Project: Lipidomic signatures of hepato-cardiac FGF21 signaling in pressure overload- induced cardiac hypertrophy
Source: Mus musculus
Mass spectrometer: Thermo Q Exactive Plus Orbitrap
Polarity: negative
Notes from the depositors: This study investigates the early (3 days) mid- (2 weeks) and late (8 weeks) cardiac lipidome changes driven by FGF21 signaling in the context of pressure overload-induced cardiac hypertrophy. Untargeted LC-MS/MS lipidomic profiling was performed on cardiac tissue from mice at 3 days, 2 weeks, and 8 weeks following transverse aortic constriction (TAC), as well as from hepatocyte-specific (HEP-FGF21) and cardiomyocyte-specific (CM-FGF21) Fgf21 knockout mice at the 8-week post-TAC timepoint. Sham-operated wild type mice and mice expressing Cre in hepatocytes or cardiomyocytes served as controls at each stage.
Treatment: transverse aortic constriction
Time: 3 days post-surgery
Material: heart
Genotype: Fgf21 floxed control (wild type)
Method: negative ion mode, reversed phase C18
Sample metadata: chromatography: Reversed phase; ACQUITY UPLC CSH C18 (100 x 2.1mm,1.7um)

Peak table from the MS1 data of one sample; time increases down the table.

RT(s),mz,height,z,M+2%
437,870.5480,1.2e5,-,-
437,537.0180,7.6e4,-,-
437,661.0316,6.4e4,-,-
438,950.4916,1.2e5,-,-
438,766.5399,1.0e5,-,-
438,367.0207,9.4e4,-,-
438,559.0413,8.9e4,-,-
438,519.0271,8.8e4,-,-
438,527.0151,8.5e4,-,-
438,217.0087,7.8e4,-,-
438,263.0149,7.0e4,-,-
438,533.0064,7.0e4,-,-
438,695.0538,6.6e4,-,-
439,951.4907,2.4e5,1,-
439,200.1184,1.1e5,-,-
439,635.0539,8.6e4,-,-
439,279.0065,7.1e4,-,-
439,581.0249,6.6e4,-,-
439,350.9893,6.4e4,-,-
439,259.0010,1.8e5,-,-
439,689.4962,1.3e5,-,-
439,770.5139,9.7e4,-,-
439,427.0213,8.2e4,-,-
439,320.9983,7.2e4,-,-
440,838.5516,1.4e5,-,-
440,152.9956,9.4e4,-,-
440,401.0059,8.6e4,-,-
440,303.0074,8.1e4,-,-
440,629.0251,7.1e4,-,-
440,982.4973,6.7e4,-,-
440,247.0198,6.4e4,-,-
441,351.0090,1.4e5,-,-
441,173.9250,1.2e5,-,-
441,621.0381,8.7e4,-,-
441,313.0121,8.0e4,-,-
441,611.0342,7.9e4,-,-
441,607.0410,6.4e4,-,-
442,688.4928,2.1e5,-,-
442,246.9999,1.1e5,-,-
442,229.0089,1.0e5,-,-
442,222.9994,1.0e5,-,-
442,485.0248,9.2e4,-,-
442,515.0153,8.8e4,-,-
442,696.4983,8.7e4,-,-
442,949.4734,8.4e4,-,-
442,445.0321,8.1e4,-,-
442,445.0122,6.8e4,-,-
442,300.9919,1.0e5,-,-
442,197.0022,1.0e5,-,-
442,477.0182,7.8e4,-,-
442,204.9885,7.1e4,-,-
442,515.0517,6.8e4,-,-
442,597.0189,6.8e4,-,-
442,216.9923,6.7e4,-,-
444,505.0119,8.3e4,-,-
444,202.9388,7.7e4,-,-
444,353.0052,7.7e4,-,-
444,709.5017,7.2e4,-,-
445,241.0102,1.6e5,-,-
445,948.4710,1.5e5,-,-
445,255.0261,9.7e4,-,-
445,230.9878,8.9e4,-,-
445,423.0085,8.6e4,-,-
445,308.9982,8.1e4,-,-
445,923.5669,7.9e4,-,-
445,397.0312,7.8e4,-,-
445,607.0594,6.4e4,-,-
445,336.9934,6.3e4,-,-
445,215.0091,3.0e5,-,-
445,977.5067,1.9e5,-,-
445,273.0169,1.3e5,-,-
445,543.0469,8.5e4,-,-
445,223.0193,7.4e4,-,-
445,715.0414,6.5e4,-,-
445,467.0340,6.5e4,-,-
446,708.4984,1.2e5,-,-
446,315.0077,9.6e4,-,-
446,403.0218,9.4e4,-,-
446,152.9956,8.5e4,-,-
446,799.5412,8.2e4,-,-
446,453.0186,7.7e4,-,-
446,942.5544,1.7e5,-,-
446,212.9973,1.2e5,-,-
446,265.0106,9.6e4,-,-
446,531.0272,9.1e4,-,-
446,627.0293,7.5e4,-,-
446,459.0280,6.7e4,-,-
446,623.0344,6.7e4,-,-
446,499.0211,6.7e4,-,-
446,401.0425,6.7e4,-,-
446,523.0403,6.6e4,-,-
446,161.8928,6.5e4,-,-
447,822.5673,1.6e5,1,-
447,437.0235,1.1e5,-,-
447,413.0059,8.6e4,-,-
447,276.9916,7.5e4,-,-
447,211.0013,6.4e4,-,-
448,768.5575,2.4e5,1,-
448,976.5077,1.4e5,-,-
448,978.5071,1.4e5,-,-
448,874.5616,1.3e5,-,-
448,159.9774,1.2e5,-,-
448,356.9994,9.9e4,-,-
448,501.0366,9.8e4,-,-
448,202.9929,9.6e4,-,-
448,264.9910,9.3e4,-,-
448,159.8926,8.8e4,-,-
448,665.0440,8.4e4,-,-
448,248.9991,7.9e4,-,-
448,381.0000,7.4e4,-,-
448,587.0535,7.4e4,-,-
448,507.0281,7.1e4,-,-
448,549.0380,6.6e4,-,-
448,525.0371,6.5e4,-,-
448,535.0224,6.4e4,-,-
449,209.0035,1.3e5,-,-
449,371.0153,1.1e5,-,-
449,160.8914,1.0e5,-,-
449,451.0393,9.4e4,-,-
449,896.5646,9.4e4,-,-
449,421.0125,7.5e4,-,-
449,435.0079,7.4e4,-,-
449,332.9985,7.3e4,-,-
449,435.0275,6.6e4,-,-
449,286.9962,6.5e4,-,-
449,287.0126,6.5e4,-,-
449,943.5574,1.1e5,1,-
449,156.8936,9.3e4,-,-
449,180.9883,9.3e4,-,-
449,257.0051,8.1e4,-,-
449,511.0401,8.1e4,-,-
449,321.0181,7.3e4,-,-
449,433.0486,6.7e4,-,-
449,221.0036,6.5e4,-,-
449,489.0379,6.5e4,-,-
450,226.9943,1.4e5,-,-
450,886.4394,1.1e5,-,-
450,339.0088,1.1e5,-,-
450,429.0370,8.9e4,-,-
450,483.0456,8.4e4,-,-
450,411.0101,8.1e4,-,-
450,230.9877,7.3e4,-,-
450,549.0184,6.9e4,-,-
450,284.9970,6.7e4,-,-
451,547.0218,8.2e4,-,-
451,277.0107,7.9e4,-,-
451,399.0271,7.8e4,-,-
451,806.4966,7.5e4,-,-
451,253.0103,6.3e4,-,-
452,233.0038,1.4e5,-,-
452,419.0331,1.1e5,-,-
452,734.5143,9.3e4,-,-
452,154.9913,7.6e4,-,-
452,216.9923,7.2e4,-,-
452,363.0094,6.5e4,-,-
452,319.0026,1.1e5,-,-
452,433.0121,9.3e4,-,-
452,245.0040,8.9e4,-,-
452,201.9400,8.3e4,-,-
452,230.9881,7.9e4,-,-
452,347.0141,6.9e4,-,-
452,904.6083,6.9e4,-,-
452,331.0230,6.9e4,-,-
452,228.9921,6.9e4,-,-
452,249.0155,6.8e4,-,-
452,875.5647,6.8e4,-,-
452,575.0529,6.6e4,-,-
453,890.5930,2.7e5,1,21
453,819.5376,1.3e5,-,-
453,206.9878,1.0e5,-,-
453,353.0247,9.0e4,-,-
453,481.0131,8.1e4,-,-
453,220.9837,6.5e4,-,-
454,561.0372,8.2e4,-,-
454,281.0055,7.3e4,-,-
454,393.0198,6.5e4,-,-
454,776.5615,1.5e5,-,-
454,186.9978,1.2e5,-,-
454,183.0064,8.5e4,-,-
454,395.0155,7.3e4,-,-
455,291.0075,1.2e5,-,-
455,387.0268,1.1e5,-,-
455,986.5136,1.1e5,-,-
455,369.0363,9.9e4,-,-
455,541.0311,7.9e4,-,-
455,171.0188,6.8e4,-,-
455,173.0020,6.5e4,-,-
455,286.9963,6.4e4,-,-
456,383.0157,1.1e5,-,-
456,469.0297,1.1e5,-,-
456,367.0206,7.2e4,-,-
456,342.8556,7.0e4,-,-
456,539.0350,7.0e4,-,-
456,481.0300,6.5e4,-,-
456,950.5596,1.5e5,1,-
456,373.0113,1.4e5,-,-
456,777.5635,9.7e4,-,-
456,234.9996,9.3e4,-,-
456,305.0232,9.3e4,-,-
456,643.0409,9.3e4,-,-
